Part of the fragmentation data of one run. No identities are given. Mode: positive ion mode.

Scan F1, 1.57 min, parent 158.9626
above 33% of base peak:
103.052, 115.053, 130.062, 144.079
8-33%:
95.048, 99.043, 107.003, 112.977, 113.962, 114.070, 117.054, 118.043, 118.960, 122.103, 123.895, 124.035, 128.934, 129.055, 132.064, 132.079, 143.071, 144.058

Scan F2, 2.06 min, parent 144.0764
above 33% of base peak:
115.053, 117.056, 117.067, 144.079
8-33%:
116.058, 127.053, 128.049, 142.064
below 8%:
102.044, 103.053, 118.062, 126.045, 129.056

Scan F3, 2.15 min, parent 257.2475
above 33% of base peak:
107.047, 136.074
8-33%:
98.058, 113.070, 119.048, 154.073, 155.080
below 8%:
95.083, 96.043, 97.100, 103.074, 108.052, 114.054, 118.063, 120.080, 137.076, 144.080, 147.042, 188.108, 257.248

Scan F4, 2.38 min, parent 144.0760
above 33% of base peak:
115.053, 117.056, 117.067, 144.079
8-33%:
116.058, 127.053, 128.049, 142.064
below 8%:
95.047, 102.044, 103.053, 105.043, 118.061, 126.045, 129.053

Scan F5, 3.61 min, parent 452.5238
above 33% of base peak:
101.069, 102.052, 110.069, 120.080, 129.101, 147.078, 165.077, 166.061, 187.107, 266.129, 450.238
8-33%:
104.052, 170.082, 179.178, 231.126, 233.126, 235.123, 249.094, 309.148, 332.170, 335.195, 415.211

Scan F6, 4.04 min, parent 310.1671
above 33% of base peak:
104.051, 244.165
8-33%:
120.079, 129.101, 130.049, 130.085, 147.076, 147.111, 206.101, 217.134, 226.155, 244.131, 245.128, 245.169, 251.122, 279.115, 308.103
below 8%:
175.092, 181.076, 212.139, 252.124, 286.165

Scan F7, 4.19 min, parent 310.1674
above 33% of base peak:
104.051, 244.165
8-33%:
120.079, 129.101, 130.085, 147.112, 217.133, 226.154, 245.129, 245.148, 245.168
below 8%:
101.106, 105.054, 130.048, 199.115, 201.123, 218.137, 251.120, 279.115, 286.166, 300.171, 310.168

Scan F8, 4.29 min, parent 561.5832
above 33% of base peak:
300.156, 314.171, 559.298, 561.580
8-33%:
129.100, 185.166, 187.107, 203.102, 204.133, 213.158, 217.118, 341.181, 405.714, 445.734, 446.242, 557.788, 558.308, 558.336, 558.587, 558.655, 558.781, 559.807

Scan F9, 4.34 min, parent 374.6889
above 33% of base peak:
142.121, 167.081, 185.092, 244.165
8-33%:
104.051, 129.101, 147.112, 185.164, 213.159, 215.085, 217.133, 226.155, 233.095, 245.129, 245.149, 245.167
below 8%:
102.053, 120.079, 130.085, 168.084, 243.080, 261.089

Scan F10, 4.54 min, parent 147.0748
above 33% of base peak:
117.056, 118.064
8-33%:
95.084, 103.052, 115.051, 127.056, 143.071, 144.082
below 8%:
96.959, 97.003, 97.024, 97.957, 99.093, 101.076, 104.056, 105.043, 109.013, 119.069, 126.951, 126.965, 133.012, 145.084

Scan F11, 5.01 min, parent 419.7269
above 33% of base peak:
230.113
8-33%:
155.081, 183.149, 213.087, 217.133, 231.116, 245.128, 252.134, 337.223, 365.218, 399.202
below 8%:
133.060, 240.170, 338.227, 366.221, 400.206

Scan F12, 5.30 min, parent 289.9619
above 33% of base peak:
97.100, 124.074, 129.101, 178.085, 276.195, 285.709, 289.961
8-33%:
95.083, 109.100, 110.070, 120.079, 121.100, 156.076, 175.120, 251.149, 268.179, 274.950, 275.198, 281.872

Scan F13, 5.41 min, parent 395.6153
above 33% of base peak:
116.069, 185.164, 199.180, 227.175, 229.153, 233.164, 261.161, 279.171, 355.127
8-33%:
110.069, 120.080, 150.056, 166.086, 213.159, 215.140, 244.129, 255.113, 334.695, 352.916, 356.131, 389.941, 392.255

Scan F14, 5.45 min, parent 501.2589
above 33% of base peak:
116.069, 230.113
8-33%:
136.074, 173.129, 213.086, 215.139, 229.154, 231.116
below 8%:
120.079, 133.060, 183.148, 185.165, 201.123, 233.129, 244.130, 261.122, 337.224, 340.161, 365.219, 400.717, 453.247, 501.260

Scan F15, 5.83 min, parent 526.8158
above 33% of base peak:
215.139, 229.154
8-33%:
116.069, 124.110, 183.114, 183.148, 185.165, 213.159, 230.158, 233.092, 244.129, 245.130, 263.139, 302.149, 319.678, 326.208, 359.204, 368.207, 399.248, 417.740, 426.745, 526.813

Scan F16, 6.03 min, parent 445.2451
above 33% of base peak:
136.074, 229.154, 235.144, 245.128, 263.138, 383.229, 399.202
8-33%:
137.077, 155.080, 217.134, 230.157, 236.147, 264.142, 286.176, 314.180, 360.191, 384.232, 400.206
below 8%:
127.086, 218.137, 246.132, 379.697

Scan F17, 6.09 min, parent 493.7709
above 33% of base peak:
116.069
8-33%:
136.074, 229.154, 235.143, 245.128, 263.138, 337.222, 365.217, 379.697, 480.281
below 8%:
117.072, 120.080, 171.150, 183.148, 213.158, 217.133, 252.134, 360.191, 383.228, 399.203, 422.241, 436.239

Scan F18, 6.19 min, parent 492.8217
above 33% of base peak:
116.069, 316.223
8-33%:
117.072, 120.079, 128.106, 136.074, 155.080, 174.102, 183.150, 191.129, 211.142, 217.132, 229.154, 260.182, 263.139, 304.213, 316.724, 330.220, 330.725, 365.221, 399.198
below 8%:
245.126

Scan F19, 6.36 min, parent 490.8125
above 33% of base peak:
481.808, 482.309
8-33%:
124.111, 185.164, 213.158, 229.155, 244.128, 245.129, 383.228, 399.202, 482.810
below 8%:
116.069, 128.068, 155.080, 170.081, 230.159, 286.177, 330.217, 336.262, 367.733, 368.237, 490.814

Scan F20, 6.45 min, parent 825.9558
above 33% of base peak:
344.181, 725.419, 821.419, 822.420
8-33%:
227.102, 230.113, 244.130, 296.197, 326.204, 331.161, 337.222, 345.187, 360.190, 473.274, 583.324, 626.351, 707.408, 726.421, 823.425
below 8%:
245.128, 365.219, 627.350

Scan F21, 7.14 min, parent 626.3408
above 33% of base peak:
344.182
8-33%:
199.122, 227.103, 298.190, 326.184, 345.184, 390.727, 583.326
below 8%:
101.069, 133.085, 170.080, 200.127, 229.117, 230.113, 247.128, 299.193, 391.229, 454.755, 455.261, 472.292, 567.799, 626.341

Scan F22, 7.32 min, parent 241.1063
above 33% of base peak:
95.084, 103.054, 105.069, 114.954, 120.079
8-33%:
98.059, 110.094, 112.075, 113.034, 121.062, 124.073, 126.131, 130.124, 131.974, 137.072, 137.128, 142.958, 143.058, 154.072, 172.119, 217.134, 219.196

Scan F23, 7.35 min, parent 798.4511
above 33% of base peak:
199.123, 298.191, 326.186, 473.276, 798.454
8-33%:
299.194, 327.189, 376.223, 474.280
below 8%:
120.079, 200.126, 217.133, 245.127, 246.131, 279.169, 360.194, 377.229, 475.282, 681.397

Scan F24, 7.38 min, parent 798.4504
above 33% of base peak:
199.123, 298.191, 326.186, 473.276, 798.454
8-33%:
299.195, 327.189, 376.222, 474.280
below 8%:
120.079, 126.053, 200.126, 209.127, 217.134, 245.128, 279.169, 342.182, 360.191, 377.225, 475.283, 681.400

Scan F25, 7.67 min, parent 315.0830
above 33% of base peak:
95.084, 185.991
8-33%:
155.026, 184.983, 186.994, 202.994
below 8%:
96.088, 129.977, 156.989, 187.989, 297.070

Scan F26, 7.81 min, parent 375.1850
above 33% of base peak:
144.080
8-33%:
145.083, 232.112, 375.185
below 8%:
233.116

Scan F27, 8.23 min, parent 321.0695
above 33% of base peak:
321.070
below 8%:
95.084, 105.067, 131.972, 144.080, 159.967, 186.963, 186.993, 187.962, 196.985, 205.044, 213.016, 224.947, 225.014, 252.940, 252.991, 267.010, 268.913, 270.953, 274.199, 281.024, 290.030

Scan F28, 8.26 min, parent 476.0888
above 33% of base peak:
133.084, 326.048, 327.047
8-33%:
95.084, 109.073, 131.086, 177.113, 191.126, 202.115, 212.132, 221.139, 229.117, 289.016, 298.083, 321.071, 328.046, 329.043, 371.016
below 8%:
102.067, 129.087, 293.837, 354.003

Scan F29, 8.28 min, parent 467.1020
above 33% of base peak:
102.067, 124.078, 133.085, 146.094, 175.115, 177.112, 191.130, 321.063, 421.217
8-33%:
103.073, 123.088, 138.111, 167.081, 168.117, 170.006, 182.123, 187.114, 259.183, 264.137, 366.449, 410.019, 421.191

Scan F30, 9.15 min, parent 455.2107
above 33% of base peak:
184.099, 326.095
8-33%:
185.104, 217.079, 327.098
below 8%:
144.081, 156.081, 171.091, 183.090, 218.081, 299.232, 328.092, 455.210

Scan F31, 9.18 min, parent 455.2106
above 33% of base peak:
184.099, 326.095
8-33%:
217.078, 327.100, 328.094, 455.210
below 8%:
144.079, 156.011, 156.079, 171.092, 185.104, 213.074

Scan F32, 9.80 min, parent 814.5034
above 33% of base peak:
203.138, 227.175, 273.124, 386.207, 404.218, 814.507
8-33%:
185.128, 199.180, 202.086, 245.128, 274.126, 298.212, 316.222, 340.259, 387.210, 411.296, 429.307, 499.292, 500.294, 517.300, 588.338, 701.423

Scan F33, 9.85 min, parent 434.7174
above 33% of base peak:
319.654, 376.195, 434.717
8-33%:
245.129, 320.155, 329.662, 375.698, 376.696, 377.197, 377.699, 378.195, 399.199, 411.712, 422.221
below 8%:
203.137, 367.693, 378.697, 386.206, 390.196, 402.708, 412.712, 425.708

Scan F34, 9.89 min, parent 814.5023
above 33% of base peak:
203.139, 227.175, 273.123, 298.212, 340.259, 386.206, 404.217, 499.291, 517.301, 542.390, 701.421, 814.505
8-33%:
185.127, 199.179, 202.087, 274.126, 316.223, 411.298, 429.304, 588.337, 612.376, 630.383

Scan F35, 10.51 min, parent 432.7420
above 33% of base peak:
95.083, 97.063, 111.079, 115.074, 129.090, 183.101, 239.175, 316.676, 317.177, 351.174, 373.221, 373.721, 374.220
8-33%:
155.069, 173.081, 201.111, 268.146, 309.130, 317.677, 318.674, 323.149, 422.741

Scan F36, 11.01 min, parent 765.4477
above 33% of base peak:
765.452
8-33%:
694.415
below 8%:
133.084, 422.246, 424.205, 428.254, 468.248, 535.322, 537.316, 564.318, 564.377, 564.411, 581.328, 582.337, 648.409, 649.412, 650.387, 694.481, 695.421, 696.424, 721.428, 722.430

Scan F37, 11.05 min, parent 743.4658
above 33% of base peak:
203.138, 227.175, 315.170, 340.259, 428.254, 446.265, 743.468
8-33%:
199.180, 202.086, 228.178, 287.176, 316.172, 316.223, 333.180, 429.258, 429.307, 453.343, 541.339, 542.390, 559.349, 630.385, 631.386

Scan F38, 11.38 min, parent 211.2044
above 33% of base peak:
95.083, 98.058, 105.952, 114.092, 119.059, 120.080, 131.000, 135.045, 155.155, 157.061
8-33%:
97.966, 101.937, 101.959, 121.066, 121.099, 131.085, 135.089, 137.963, 140.091, 149.008, 183.150, 194.118

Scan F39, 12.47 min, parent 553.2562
above 33% of base peak:
119.084, 553.255
8-33%:
120.088
below 8%:
107.085, 111.042, 112.045, 121.091, 129.054, 133.063, 134.067, 135.079, 263.129, 264.130, 285.110, 299.198, 307.118, 398.201, 419.181, 420.186, 532.280

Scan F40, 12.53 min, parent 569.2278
above 33% of base peak:
177.109, 301.212, 313.275, 371.223, 477.176, 569.225
8-33%:
107.964, 133.084, 147.063, 165.167, 187.144, 199.056, 240.131, 260.158, 295.999, 299.152, 338.125, 415.844, 421.159, 452.118, 475.132, 485.124

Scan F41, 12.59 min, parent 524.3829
above 33% of base peak:
239.237, 313.274, 359.244, 359.745, 360.243
8-33%:
95.083, 240.130, 314.277, 357.747, 358.244, 360.744, 387.204, 403.213, 405.214, 461.240, 479.251, 481.248
below 8%:
123.115, 241.127, 331.284, 361.244, 480.255

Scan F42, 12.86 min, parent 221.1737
above 33% of base peak:
95.083, 96.935, 105.067, 107.086, 165.058
8-33%:
97.062, 97.098, 97.936, 105.041, 108.958, 113.952, 114.946, 115.051, 117.021, 118.039, 131.082, 132.965, 137.962, 138.969, 145.100, 173.131, 211.005

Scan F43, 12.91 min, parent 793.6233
above 33% of base peak:
221.174, 250.177
8-33%:
178.118, 222.180, 248.163, 249.170, 251.180, 266.172, 362.304, 406.289, 408.304
below 8%:
131.071, 150.087, 158.966, 164.107, 206.154, 220.166, 226.951, 267.176, 363.306, 406.030, 409.312

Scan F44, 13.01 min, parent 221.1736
above 33% of base peak:
95.084, 96.935, 126.968, 131.085, 132.957, 137.965, 141.933, 155.971, 165.971, 191.089
8-33%:
95.048, 97.064, 98.972, 105.032, 113.939, 114.946, 134.080, 146.004, 165.055, 169.942, 202.078, 211.094

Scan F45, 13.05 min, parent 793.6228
above 33% of base peak:
221.175, 250.177
8-33%:
220.167, 222.179, 251.180, 266.172, 362.302, 408.308
below 8%:
108.040, 122.056, 136.072, 137.080, 150.088, 164.105, 178.120, 192.136, 206.151, 248.161, 249.169, 267.176, 294.168

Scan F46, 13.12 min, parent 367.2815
above 33% of base peak:
184.888, 367.283
8-33%:
126.965, 128.046, 128.944, 132.100, 151.014, 152.101, 158.964, 182.024, 218.877, 224.026, 239.898, 247.155, 248.960, 273.270, 281.100, 298.094, 300.190, 301.209, 339.104, 365.189

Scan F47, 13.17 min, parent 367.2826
above 33% of base peak:
123.113, 161.048, 177.039, 281.102, 301.211, 367.283
8-33%:
104.978, 108.976, 112.120, 113.962, 130.999, 132.101, 133.013, 184.889, 207.115, 247.119, 261.091, 282.283, 297.169, 301.791, 310.055, 365.307

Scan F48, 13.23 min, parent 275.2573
above 33% of base peak:
201.047
8-33%:
95.085, 98.066, 110.067, 111.078, 112.025, 121.061, 121.098, 123.101, 133.019, 134.928, 140.981, 142.028, 144.073, 147.078, 149.133, 160.021, 167.000, 188.169, 202.053, 213.875, 234.183

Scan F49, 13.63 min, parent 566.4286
above 33% of base peak:
387.276, 387.776, 388.275
8-33%:
254.146, 267.268, 341.305, 388.776, 415.233, 433.248, 489.270, 507.279, 566.427
below 8%:
95.083, 97.100, 123.115, 177.113, 241.019, 249.259, 268.273, 342.308, 359.315, 386.277

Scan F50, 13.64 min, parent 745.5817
above 33% of base peak:
381.297, 382.300, 383.303
8-33%:
387.275, 387.777, 388.274
below 8%:
254.146, 267.268, 341.304, 359.315, 384.306, 385.777, 388.775, 389.274, 507.283, 566.427, 566.931, 567.429, 567.929

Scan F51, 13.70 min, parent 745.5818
above 33% of base peak:
381.297, 382.300, 383.303, 387.276
8-33%:
341.305, 384.306, 387.777, 388.273, 566.429, 566.930, 567.433, 709.378
below 8%:
133.084, 254.145, 267.268, 268.269, 359.314, 388.775, 389.273, 507.282, 567.928, 745.587

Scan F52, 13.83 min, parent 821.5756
above 33% of base peak:
119.084, 141.112
8-33%:
112.085, 681.473, 722.497
below 8%:
98.070, 113.088, 120.088, 133.064, 142.114, 146.095, 413.325, 547.402, 588.423, 679.459, 682.476, 723.502, 724.505

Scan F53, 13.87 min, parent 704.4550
above 33% of base peak:
119.084, 704.458
8-33%:
120.088
below 8%:
97.099, 121.091, 129.055, 135.079, 136.080, 226.951, 362.924, 419.183, 430.914, 563.505, 569.374, 682.475, 683.476, 684.485

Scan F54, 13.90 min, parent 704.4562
above 33% of base peak:
119.084, 704.457
8-33%:
120.088
below 8%:
111.043, 121.091, 129.054, 133.085, 135.080, 226.952, 263.128, 563.502, 682.476, 683.476, 684.481

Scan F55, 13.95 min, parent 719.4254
above 33% of base peak:
719.428
below 8%:
158.964, 184.889, 226.952, 242.922, 243.946, 252.876, 320.867, 362.929, 497.274, 498.277, 577.518, 578.516

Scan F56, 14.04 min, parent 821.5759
above 33% of base peak:
112.085, 119.084, 141.112
8-33%:
681.472, 722.499
below 8%:
98.069, 120.087, 133.063, 135.079, 142.115, 146.095, 413.325, 545.385, 588.427, 679.457, 682.475, 723.501, 724.501

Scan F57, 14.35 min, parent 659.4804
above 33% of base peak:
133.085, 177.112, 650.966, 659.483
8-33%:
117.089, 144.076, 166.090, 188.104, 199.126, 210.117, 221.138, 226.951, 232.129, 243.150, 276.158, 341.341, 524.826, 620.910, 621.418, 651.469, 653.443, 653.949

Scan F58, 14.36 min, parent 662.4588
above 33% of base peak:
133.085, 144.077, 177.114, 226.952, 320.865, 388.855, 523.471, 524.477, 524.831, 598.397, 659.489, 659.985, 662.463
8-33%:
155.099, 158.965, 205.105, 210.115, 283.266, 309.279, 311.290, 362.927, 456.840

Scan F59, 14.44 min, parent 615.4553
above 33% of base peak:
133.085, 226.952, 283.263, 284.266, 415.253, 611.344, 611.578, 612.590, 615.455
8-33%:
117.055, 140.070, 158.964, 177.108, 205.104, 227.955, 243.944, 265.959, 345.904, 417.259, 612.348, 613.339, 613.378

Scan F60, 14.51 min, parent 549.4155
above 33% of base peak:
101.069, 409.328, 410.330
8-33%:
158.963, 162.908, 411.336, 511.251
below 8%:
133.085, 177.113, 188.103, 210.116, 221.141, 226.952, 232.129, 540.900, 541.404, 543.884, 545.403, 546.402, 547.395, 547.489, 549.417

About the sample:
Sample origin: Xenorhabdus
MS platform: impact
Study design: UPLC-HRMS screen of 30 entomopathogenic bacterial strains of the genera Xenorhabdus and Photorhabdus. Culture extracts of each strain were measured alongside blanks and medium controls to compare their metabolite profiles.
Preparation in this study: Bacterial culture extracts analysed by UPLC-HRMS on a Bruker impact QTOF instrument.
Data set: Xenorhabdus Photorhabdus GoetheUni
